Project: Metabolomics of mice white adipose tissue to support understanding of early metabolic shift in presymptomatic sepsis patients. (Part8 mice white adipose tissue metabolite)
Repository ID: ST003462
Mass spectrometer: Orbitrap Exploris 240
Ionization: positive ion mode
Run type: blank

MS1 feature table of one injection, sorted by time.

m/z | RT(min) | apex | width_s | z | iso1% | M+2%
217.143 | 7.80 | 2.6e5 | 5 | - | - | -
125.096 | 7.80 | 1.4e5 | 49 | - | - | -
259.130 | 7.81 | 5.0e5 | 3 | - | - | -
203.107 | 7.81 | 2.7e5 | 3 | - | - | -
344.228 | 7.81 | 1.5e5 | 58 | - | - | -
215.164 | 7.83 | 4.3e5 | 5 | - | - | -
225.043 | 7.83 | 3.4e5 | 3 | - | - | -
338.196 | 7.83 | 2.8e5 | 3 | - | - | -
269.175 | 7.83 | 2.3e5 | 6 | - | - | -
200.165 | 7.84 | 1.6e5 | 8 | - | - | -
240.196 | 7.85 | 5.0e5 | 3 | - | - | -
201.149 | 7.85 | 4.1e5 | 4 | - | - | -
442.337 | 7.85 | 1.9e5 | 4 | - | - | -
81.070 | 7.86 | 4.7e5 | 5 | - | - | -
237.147 | 7.86 | 4.1e5 | 7 | - | - | -
100.076 | 7.86 | 3.1e5 | 5 | - | - | -
137.132 | 7.86 | 3.1e5 | 3 | - | - | -
185.154 | 7.86 | 2.2e5 | 8 | - | - | -
99.044 | 7.86 | 1.8e5 | 7 | - | - | -
177.164 | 7.86 | 1.7e5 | 4 | - | - | -
153.127 | 7.86 | 1.5e5 | 14 | - | - | -
247.227 | 7.86 | 1.0e5 | 4 | - | - | -
102.091 | 7.87 | 3.8e5 | 4 | - | - | -
281.174 | 7.87 | 2.0e5 | 11 | - | - | -
167.143 | 7.87 | 1.6e5 | 20 | - | - | -
191.143 | 7.87 | 1.3e5 | 8 | - | - | -
265.143 | 7.88 | 2.7e5 | 3 | - | - | -
211.144 | 7.88 | 2.2e5 | 3 | - | - | -
176.989 | 7.89 | 4.9e5 | 3 | - | - | -
268.238 | 7.89 | 2.0e5 | 4 | - | - | -
358.050 | 7.89 | 1.6e5 | 3 | - | - | -
325.199 | 7.89 | 1.6e5 | 8 | - | - | -
193.122 | 7.89 | 1.5e5 | 14 | - | - | -
313.143 | 7.89 | 1.5e5 | 58 | - | - | -
244.206 | 7.90 | 4.9e5 | 3 | - | - | -
111.092 | 7.90 | 2.8e5 | 116 | - | - | -
177.993 | 7.90 | 1.4e5 | 59 | - | - | -
102.128 | 7.90 | 1.2e5 | 57 | - | - | -
415.211 | 7.91 | 2.8e5 | 3 | - | - | -
223.117 | 7.91 | 1.9e5 | 61 | - | - | -
203.081 | 7.91 | 1.3e5 | 13 | - | - | -
308.185 | 7.92 | 4.4e5 | 3 | - | - | -
197.154 | 7.92 | 3.2e5 | 26 | - | - | -
179.143 | 7.92 | 1.7e5 | 15 | - | - | -
210.185 | 7.93 | 3.1e5 | 3 | - | - | -
266.139 | 7.93 | 2.7e5 | 4 | - | - | -
231.138 | 7.93 | 1.6e5 | 3 | - | - | -
127.112 | 7.93 | 1.0e5 | 5 | - | - | -
247.132 | 7.94 | 2.1e5 | 7 | - | - | -
264.194 | 7.94 | 2.1e5 | 3 | - | - | -
242.175 | 7.94 | 1.8e5 | 3 | - | - | -
288.225 | 7.94 | 1.7e5 | 59 | - | - | -
286.201 | 7.94 | 1.6e5 | 4 | - | - | -
181.159 | 7.94 | 1.5e5 | 11 | - | - | -
84.081 | 7.94 | 1.1e5 | 11 | - | - | -
246.862 | 7.94 | 8.0e4 | 3 | - | - | -
283.190 | 7.96 | 1.5e5 | 8 | - | - | -
88.112 | 7.96 | 1.2e5 | 56 | - | - | -
163.148 | 7.96 | 1.2e5 | 5 | - | - | -
280.105 | 7.96 | 1.0e5 | 7 | - | - | -
212.165 | 7.96 | 9.3e4 | 5 | - | - | -
396.274 | 7.97 | 3.4e5 | 3 | - | - | -
303.157 | 7.97 | 1.2e5 | 3 | - | - | -
606.349 | 7.97 | 1.1e5 | 3 | - | - | -
98.096 | 7.97 | 1.1e5 | 10 | - | - | -
332.860 | 7.97 | 9.6e4 | 10 | - | - | -
135.080 | 7.98 | 4.5e5 | 3 | - | - | -
277.179 | 7.98 | 3.5e5 | 5 | - | - | -
311.185 | 7.98 | 2.1e5 | 3 | - | - | -
221.117 | 7.98 | 2.0e5 | 7 | - | - | -
163.075 | 7.98 | 1.9e5 | 5 | - | - | -
161.132 | 7.98 | 1.1e5 | 6 | - | - | -
427.317 | 7.99 | 4.2e5 | 3 | - | - | -
187.148 | 7.99 | 3.7e5 | 4 | - | - | -
205.159 | 7.99 | 3.4e5 | 5 | - | - | -
179.107 | 7.99 | 2.6e5 | 5 | - | - | -
382.296 | 7.99 | 2.0e5 | 5 | - | - | -
207.174 | 7.99 | 2.0e5 | 20 | - | - | -
203.107 | 7.99 | 1.2e5 | 5 | - | - | -
223.169 | 8.00 | 2.9e5 | 18 | - | - | -
213.185 | 8.00 | 2.4e5 | 13 | - | - | -
90.091 | 8.00 | 1.4e5 | 59 | - | - | -
172.153 | 8.00 | 1.3e5 | 52 | - | - | -
115.039 | 8.00 | 1.2e5 | 11 | - | - | -
158.097 | 8.00 | 9.0e4 | 6 | - | - | -
146.081 | 8.00 | 8.7e4 | 10 | - | - | -
213.149 | 8.01 | 3.7e5 | 7 | - | - | -
301.141 | 8.01 | 1.4e5 | 54 | - | - | -
134.959 | 8.01 | 1.1e5 | 7 | - | - | -
285.206 | 8.02 | 3.1e5 | 6 | - | - | -
241.143 | 8.02 | 3.1e5 | 3 | - | - | -
534.291 | 8.02 | 2.6e5 | 3 | - | - | -
339.214 | 8.02 | 2.5e5 | 3 | - | - | -
307.188 | 8.02 | 2.4e5 | 4 | - | - | -
263.125 | 8.02 | 1.9e5 | 3 | - | - | -
139.112 | 8.02 | 1.6e5 | 14 | - | - | -
207.138 | 8.02 | 1.0e5 | 10 | - | - | -
291.253 | 8.02 | 9.4e4 | 7 | - | - | -
282.279 | 8.02 | 8.3e4 | 5 | - | - | -
318.281 | 8.03 | 4.5e5 | 3 | - | - | -
446.238 | 8.03 | 4.0e5 | 3 | - | - | -
490.265 | 8.03 | 3.4e5 | 3 | - | - | -
355.246 | 8.03 | 3.1e5 | 3 | - | - | -
297.243 | 8.03 | 2.6e5 | 4 | - | - | -
372.244 | 8.03 | 2.4e5 | 57 | - | - | -
683.294 | 8.03 | 2.1e5 | 57 | - | - | -
279.232 | 8.03 | 2.0e5 | 5 | - | - | -
500.379 | 8.03 | 1.4e5 | 3 | - | - | -
281.211 | 8.03 | 1.3e5 | 5 | - | - | -
226.141 | 8.03 | 1.2e5 | 23 | - | - | -
123.092 | 8.03 | 1.1e5 | 52 | - | - | -
99.044 | 8.03 | 1.1e5 | 13 | - | - | -
315.253 | 8.03 | 1.1e5 | 3 | - | - | -
476.306 | 8.03 | 1.0e5 | 53 | - | - | -
495.223 | 8.03 | 1.0e5 | 7 | - | - | -
131.070 | 8.03 | 9.0e4 | 7 | - | - | -
275.258 | 8.03 | 8.6e4 | 24 | - | - | -
175.090 | 8.03 | 7.9e4 | 14 | - | - | -
287.233 | 8.04 | 2.1e5 | 3 | - | - | -
267.925 | 8.04 | 1.6e5 | 59 | - | - | -
137.132 | 8.04 | 1.2e5 | 14 | - | - | -
236.072 | 8.04 | 8.7e4 | 3 | - | - | -
128.071 | 8.05 | 1.0e5 | 47 | - | - | -
384.274 | 8.07 | 3.2e5 | 6 | - | - | -
210.185 | 8.07 | 3.0e5 | 3 | - | - | -
322.952 | 8.07 | 1.2e5 | 44 | - | - | -
299.222 | 8.07 | 9.2e4 | 7 | - | - | -
548.504 | 8.07 | 9.0e4 | 3 | - | - | -
281.138 | 8.08 | 4.6e5 | 3 | - | - | -
319.175 | 8.08 | 4.0e5 | 3 | - | - | -
548.322 | 8.08 | 3.2e5 | 3 | - | - | -
271.188 | 8.08 | 2.9e5 | 5 | - | - | -
251.173 | 8.08 | 1.9e5 | 3 | - | - | -
562.338 | 8.08 | 1.8e5 | 3 | - | - | -
217.106 | 8.08 | 1.8e5 | 34 | - | - | -
183.174 | 8.08 | 1.7e5 | 35 | - | - | -
283.175 | 8.08 | 1.4e5 | 57 | - | - | -
127.112 | 8.08 | 1.4e5 | 22 | - | - | -
168.919 | 8.08 | 1.3e5 | 58 | - | - | -
368.425 | 8.08 | 1.1e5 | 17 | - | - | -
173.154 | 8.09 | 3.8e5 | 4 | - | - | -
488.301 | 8.09 | 3.5e5 | 3 | - | - | -
184.170 | 8.09 | 3.2e5 | 4 | - | - | -
458.235 | 8.09 | 2.8e5 | 3 | - | - | -
397.201 | 8.09 | 2.5e5 | 3 | - | - | -
115.112 | 8.09 | 2.3e5 | 4 | - | - | -
254.211 | 8.10 | 4.9e5 | 3 | - | - | -
272.222 | 8.10 | 3.2e5 | 3 | - | - | -
236.165 | 8.10 | 3.0e5 | 3 | - | - | -
620.364 | 8.10 | 3.0e5 | 3 | - | - | -
761.589 | 8.10 | 1.9e5 | 16 | - | - | -
215.093 | 8.10 | 1.0e5 | 49 | - | - | -
381.298 | 8.11 | 4.2e5 | 58 | - | - | -
314.850 | 8.11 | 3.7e5 | 117 | - | - | -
225.091 | 8.11 | 3.1e5 | 3 | - | - | -
359.316 | 8.11 | 2.5e5 | 60 | - | - | -
225.185 | 8.11 | 1.6e5 | 39 | - | - | -
283.188 | 8.12 | 2.4e5 | 5 | - | - | -
447.346 | 8.12 | 1.6e5 | 58 | - | - | -
280.162 | 8.12 | 9.8e4 | 40 | - | - | -
747.534 | 8.12 | 7.9e4 | 7 | - | - | -
253.180 | 8.13 | 4.9e5 | 6 | - | - | -
331.217 | 8.13 | 3.4e5 | 3 | - | - | -
369.384 | 8.13 | 3.0e5 | 22 | - | - | -
289.178 | 8.13 | 1.8e5 | 3 | - | - | -
229.199 | 8.13 | 1.3e5 | 3 | - | - | -
341.305 | 8.13 | 9.7e4 | 10 | - | - | -
179.143 | 8.13 | 8.4e4 | 7 | - | - | -
512.795 | 8.13 | 7.6e4 | 4 | - | - | -
177.127 | 8.14 | 4.5e5 | 4 | - | - | -
143.070 | 8.14 | 4.1e5 | 3 | - | - | -
200.237 | 8.14 | 3.6e5 | 3 | - | - | -
706.328 | 8.14 | 3.6e5 | 3 | - | - | -
377.300 | 8.14 | 3.3e5 | 5 | - | - | -
111.044 | 8.14 | 2.7e5 | 3 | - | - | -
253.141 | 8.14 | 2.4e5 | 5 | - | - | -
226.217 | 8.14 | 1.6e5 | 5 | - | - | -
115.075 | 8.14 | 1.3e5 | 41 | - | - | -
521.327 | 8.14 | 1.1e5 | 5 | - | - | -
188.128 | 8.14 | 7.8e4 | 9 | - | - | -
135.117 | 8.15 | 3.8e5 | 4 | - | - | -
153.127 | 8.15 | 3.5e5 | 4 | - | - | -
219.174 | 8.15 | 3.4e5 | 5 | - | - | -
149.132 | 8.15 | 2.7e5 | 4 | - | - | -
264.873 | 8.15 | 2.5e5 | 126 | - | - | -
243.243 | 8.15 | 2.1e5 | 3 | - | - | -
153.091 | 8.15 | 1.6e5 | 30 | - | - | -
425.363 | 8.15 | 1.1e5 | 40 | - | - | -
139.075 | 8.15 | 1.0e5 | 9 | - | - | -
446.801 | 8.15 | 8.5e4 | 32 | - | - | -
158.097 | 8.15 | 7.7e4 | 5 | - | - | -
294.206 | 8.16 | 4.7e5 | 3 | - | - | -
149.096 | 8.16 | 3.1e5 | 4 | - | - | -
149.060 | 8.16 | 2.8e5 | 3 | - | - | -
239.200 | 8.16 | 1.9e5 | 6 | - | - | -
294.183 | 8.16 | 1.7e5 | 3 | - | - | -
272.258 | 8.16 | 1.5e5 | 5 | - | - | -
551.340 | 8.16 | 1.4e5 | 4 | - | - | -
195.102 | 8.16 | 1.3e5 | 5 | - | - | -
604.369 | 8.16 | 1.2e5 | 3 | - | - | -
115.039 | 8.16 | 1.1e5 | 7 | - | - | -
181.159 | 8.16 | 1.0e5 | 5 | - | - | -
387.193 | 8.17 | 4.7e5 | 3 | - | - | -
182.009 | 8.17 | 2.1e5 | 3 | - | - | -
113.096 | 8.17 | 1.2e5 | 29 | - | - | -
211.206 | 8.17 | 1.2e5 | 5 | - | - | -
233.190 | 8.17 | 1.2e5 | 11 | - | - | -
193.195 | 8.17 | 9.0e4 | 3 | - | - | -
197.190 | 8.19 | 1.3e5 | 8 | - | - | -
366.865 | 8.19 | 9.4e4 | 42 | - | - | -
146.081 | 8.19 | 9.1e4 | 3 | - | - | -
70.073 | 8.19 | 8.9e4 | 7 | - | - | -
200.128 | 8.19 | 8.7e4 | 6 | - | - | -
654.332 | 8.19 | 7.2e4 | 6 | - | - | -
532.711 | 8.20 | 1.0e5 | 8 | - | - | -
252.172 | 8.21 | 4.0e5 | 3 | - | - | -
247.227 | 8.21 | 1.3e5 | 51 | - | - | -
190.077 | 8.21 | 1.0e5 | 6 | - | - | -
223.075 | 8.22 | 3.7e5 | 3 | - | - | -
356.186 | 8.22 | 2.4e5 | 4 | - | - | -
451.353 | 8.22 | 2.3e5 | 3 | - | - | -
363.099 | 8.22 | 2.1e5 | 5 | - | - | -
128.107 | 8.22 | 1.0e5 | 41 | - | - | -
201.149 | 8.22 | 7.7e4 | 4 | - | - | -
387.215 | 8.22 | 6.8e4 | 4 | - | - | -
230.248 | 8.23 | 4.7e5 | 4 | - | - | -
344.243 | 8.23 | 2.7e5 | 3 | - | - | -
217.162 | 8.23 | 2.6e5 | 9 | - | - | -
327.216 | 8.23 | 2.4e5 | 3 | - | - | -
358.222 | 8.23 | 1.7e5 | 3 | - | - | -
129.053 | 8.23 | 9.9e4 | 26 | - | - | -
372.893 | 8.23 | 9.3e4 | 7 | - | - | -
600.698 | 8.23 | 9.0e4 | 38 | - | - | -
313.237 | 8.23 | 7.8e4 | 3 | - | - | -
129.127 | 8.24 | 4.3e5 | 3 | - | - | -
197.117 | 8.24 | 1.1e5 | 9 | - | - | -
392.287 | 8.24 | 1.0e5 | 8 | - | - | -
667.916 | 8.25 | 4.2e5 | 3 | - | - | -
203.143 | 8.25 | 2.9e5 | 3 | - | - | -
251.047 | 8.25 | 1.8e5 | 60 | - | - | -
427.267 | 8.25 | 1.0e5 | 37 | - | - | -
215.164 | 8.25 | 8.6e4 | 5 | - | - | -
342.170 | 8.26 | 2.6e5 | 3 | - | - | -
364.834 | 8.26 | 1.3e5 | 26 | - | - | -
120.102 | 8.26 | 1.2e5 | 44 | - | - | -
288.922 | 8.26 | 9.1e4 | 7 | - | - | -
267.268 | 8.26 | 7.3e4 | 3 | - | - | -
99.008 | 8.27 | 3.1e5 | 3 | - | - | -
296.220 | 8.27 | 2.3e5 | 3 | - | - | -
343.209 | 8.27 | 2.3e5 | 3 | - | - | -
121.101 | 8.27 | 2.2e5 | 9 | - | - | -
263.200 | 8.27 | 9.7e4 | 5 | - | - | -
548.504 | 8.27 | 9.5e4 | 13 | - | - | -
332.120 | 8.28 | 4.8e5 | 3 | - | - | -
425.270 | 8.28 | 4.5e5 | 3 | - | - | -
432.885 | 8.28 | 4.4e5 | 3 | - | - | -
299.062 | 8.28 | 4.1e5 | 3 | - | - | -
337.075 | 8.28 | 4.1e5 | 3 | - | - | -
832.506 | 8.28 | 3.8e5 | 3 | - | - | -
224.063 | 8.28 | 3.8e5 | 3 | - | - | -
225.061 | 8.28 | 3.5e5 | 3 | - | - | -
298.082 | 8.28 | 3.4e5 | 3 | - | - | -
288.253 | 8.28 | 3.1e5 | 3 | - | - | -
428.891 | 8.28 | 3.1e5 | 3 | - | - | -
243.195 | 8.28 | 2.4e5 | 6 | - | - | -
452.870 | 8.28 | 2.3e5 | 5 | - | - | -
378.813 | 8.28 | 1.3e5 | 53 | - | - | -
332.860 | 8.28 | 1.0e5 | 6 | - | - | -
300.202 | 8.28 | 9.5e4 | 47 | - | - | -
472.780 | 8.28 | 7.2e4 | 6 | - | - | -
313.329 | 8.28 | 7.1e4 | 21 | - | - | -
788.479 | 8.29 | 4.9e5 | 3 | - | - | -
656.401 | 8.29 | 4.2e5 | 3 | - | - | -
251.200 | 8.29 | 2.9e5 | 50 | - | - | -
290.209 | 8.29 | 2.1e5 | 5 | - | - | -
246.862 | 8.29 | 9.7e4 | 40 | - | - | -
199.133 | 8.29 | 8.0e4 | 9 | - | - | -
565.354 | 8.29 | 7.3e4 | 9 | - | - | -
98.096 | 8.31 | 1.1e5 | 40 | - | - | -
263.164 | 8.31 | 7.9e4 | 5 | - | - | -
282.279 | 8.31 | 7.9e4 | 5 | - | - | -
337.271 | 8.32 | 3.8e5 | 12 | - | - | -
711.440 | 8.32 | 2.8e5 | 3 | 2 | 95 | -
567.364 | 8.32 | 2.7e5 | 3 | - | - | -
315.289 | 8.32 | 1.2e5 | 11 | - | - | -
689.427 | 8.33 | 5.0e5 | 4 | 2 | 60 | -
185.154 | 8.33 | 4.7e5 | 4 | - | - | -
167.143 | 8.33 | 3.4e5 | 4 | - | - | -
279.195 | 8.33 | 2.6e5 | 3 | - | - | -
267.157 | 8.33 | 2.1e5 | 3 | - | - | -
149.132 | 8.33 | 2.1e5 | 7 | - | - | -
177.164 | 8.33 | 8.5e4 | 5 | - | - | -
151.148 | 8.34 | 2.0e5 | 5 | - | - | -
244.227 | 8.34 | 1.9e5 | 9 | - | - | -
136.022 | 8.34 | 1.3e5 | 58 | - | - | -
285.242 | 8.34 | 1.0e5 | 41 | - | - | -
281.211 | 8.34 | 9.9e4 | 11 | - | - | -
341.305 | 8.34 | 9.4e4 | 4 | - | - | -
304.894 | 8.35 | 3.9e5 | 92 | - | - | -
237.185 | 8.35 | 3.0e5 | 8 | - | - | -
382.837 | 8.35 | 2.9e5 | 87 | - | - | -
265.157 | 8.35 | 2.6e5 | 5 | - | - | -
245.100 | 8.35 | 1.9e5 | 60 | - | - | -
223.206 | 8.35 | 1.7e5 | 3 | - | - | -
115.039 | 8.35 | 1.5e5 | 11 | - | - | -
399.235 | 8.35 | 1.1e5 | 23 | - | - | -
258.243 | 8.35 | 1.1e5 | 7 | - | - | -
413.266 | 8.35 | 1.1e5 | 47 | - | - | -
111.080 | 8.35 | 1.0e5 | 22 | - | - | -
565.567 | 8.35 | 8.9e4 | 26 | - | - | -
387.215 | 8.35 | 7.8e4 | 7 | - | - | -
920.558 | 8.36 | 4.4e5 | 3 | 1 | 57 | -
277.180 | 8.36 | 3.2e5 | 5 | - | - | -
307.248 | 8.36 | 2.8e5 | 7 | - | - | -
698.264 | 8.36 | 2.4e5 | 57 | - | - | -
964.584 | 8.36 | 2.2e5 | 3 | - | - | -
512.795 | 8.36 | 8.6e4 | 6 | - | - | -
84.044 | 8.36 | 6.9e4 | 4 | - | - | -
272.258 | 8.37 | 3.9e5 | 4 | - | - | -
288.253 | 8.37 | 3.3e5 | 4 | - | - | -
460.781 | 8.37 | 2.4e5 | 13 | - | - | -
295.226 | 8.37 | 1.2e5 | 32 | - | - | -
129.055 | 8.37 | 8.8e4 | 10 | - | - | -
211.169 | 8.38 | 4.5e5 | 10 | - | - | -
119.034 | 8.38 | 4.3e5 | 3 | - | - | -
416.756 | 8.38 | 2.7e5 | 3 | - | - | -
392.243 | 8.38 | 2.4e5 | 3 | - | - | -
157.086 | 8.38 | 2.2e5 | 4 | - | - | -
394.743 | 8.38 | 1.7e5 | 4 | - | - | -
313.237 | 8.38 | 1.3e5 | 9 | - | - | -
725.521 | 8.38 | 1.0e5 | 17 | - | - | -
291.253 | 8.38 | 1.0e5 | 36 | - | - | -
137.096 | 8.38 | 9.7e4 | 29 | - | - | -
288.922 | 8.38 | 9.2e4 | 24 | - | - | -
436.269 | 8.39 | 4.1e5 | 3 | - | - | -
358.222 | 8.39 | 1.7e5 | 3 | - | - | -
289.180 | 8.39 | 1.2e5 | 6 | - | - | -
151.112 | 8.39 | 9.4e4 | 23 | - | - | -
281.174 | 8.39 | 8.8e4 | 4 | - | - | -
367.257 | 8.42 | 3.7e5 | 3 | - | - | -
99.044 | 8.42 | 1.0e5 | 7 | - | - | -
241.180 | 8.42 | 7.4e4 | 5 | - | - | -
226.217 | 8.42 | 6.9e4 | 5 | - | - | -
188.128 | 8.42 | 6.9e4 | 5 | - | - | -
233.154 | 8.43 | 1.4e5 | 4 | - | - | -
281.117 | 8.43 | 1.4e5 | 3 | - | - | -
221.190 | 8.43 | 7.7e4 | 9 | - | - | -
330.227 | 8.44 | 3.3e5 | 3 | - | - | -
86.060 | 8.44 | 2.7e5 | 3 | - | - | -
296.222 | 8.44 | 2.7e5 | 3 | - | - | -
165.091 | 8.44 | 2.4e5 | 5 | - | - | -
216.196 | 8.44 | 1.6e5 | 3 | - | - | -
104.071 | 8.44 | 1.2e5 | 3 | - | - | -
115.039 | 8.44 | 1.1e5 | 9 | - | - | -
163.112 | 8.44 | 7.5e4 | 7 | - | - | -
183.102 | 8.45 | 5.0e5 | 4 | - | - | -
256.191 | 8.45 | 4.2e5 | 3 | - | - | -
368.301 | 8.45 | 3.9e5 | 3 | - | - | -
135.080 | 8.45 | 3.8e5 | 4 | - | - | -
265.180 | 8.45 | 2.6e5 | 5 | - | - | -
256.263 | 8.45 | 1.8e5 | 59 | - | - | -
211.206 | 8.45 | 1.0e5 | 23 | - | - | -
282.883 | 8.45 | 1.0e5 | 38 | - | - | -
144.983 | 8.45 | 8.4e4 | 24 | - | - | -
399.235 | 8.45 | 8.1e4 | 21 | - | - | -
149.096 | 8.45 | 7.5e4 | 5 | - | - | -
73.969 | 8.45 | 5.9e4 | 3 | - | - | -
193.159 | 8.46 | 1.1e5 | 25 | - | - | -
229.143 | 8.46 | 6.0e4 | 5 | - | - | -
450.771 | 8.47 | 1.6e5 | 7 | 2 | 58 | -
165.055 | 8.48 | 3.7e5 | 4 | - | - | -
253.143 | 8.48 | 3.6e5 | 4 | - | - | -
197.081 | 8.48 | 2.6e5 | 3 | - | - | -
289.194 | 8.48 | 2.4e5 | 3 | - | - | -
347.162 | 8.48 | 1.5e5 | 3 | - | - | -
251.186 | 8.48 | 1.2e5 | 56 | - | - | -
235.133 | 8.48 | 1.1e5 | 4 | - | - | -
290.926 | 8.48 | 7.8e4 | 22 | - | - | -
199.133 | 8.48 | 6.8e4 | 18 | - | - | -
237.148 | 8.48 | 6.8e4 | 6 | - | - | -
127.075 | 8.48 | 6.3e4 | 9 | - | - | -
340.248 | 8.49 | 9.5e4 | 3 | - | - | -
163.148 | 8.49 | 9.4e4 | 3 | - | - | -
532.710 | 8.49 | 7.3e4 | 20 | - | - | -
265.216 | 8.49 | 7.2e4 | 8 | - | - | -
240.232 | 8.50 | 3.2e5 | 4 | - | - | -
293.175 | 8.50 | 1.7e5 | 5 | - | - | -
521.327 | 8.50 | 1.0e5 | 20 | - | - | -
528.768 | 8.50 | 8.6e4 | 21 | - | - | -
382.300 | 8.50 | 7.9e4 | 8 | - | - | -
472.780 | 8.50 | 7.8e4 | 20 | - | - | -
186.185 | 8.51 | 3.9e5 | 3 | - | - | -
279.195 | 8.51 | 1.6e5 | 4 | - | - | -
543.340 | 8.51 | 8.5e4 | 24 | - | - | -
392.288 | 8.51 | 8.4e4 | 23 | - | - | -
387.215 | 8.51 | 8.1e4 | 7 | - | - | -
190.988 | 8.51 | 6.6e4 | 7 | - | - | -
294.206 | 8.53 | 4.8e5 | 3 | 1 | 17 | -
315.135 | 8.53 | 3.0e5 | 3 | - | - | -
175.112 | 8.53 | 1.3e5 | 3 | - | - | -
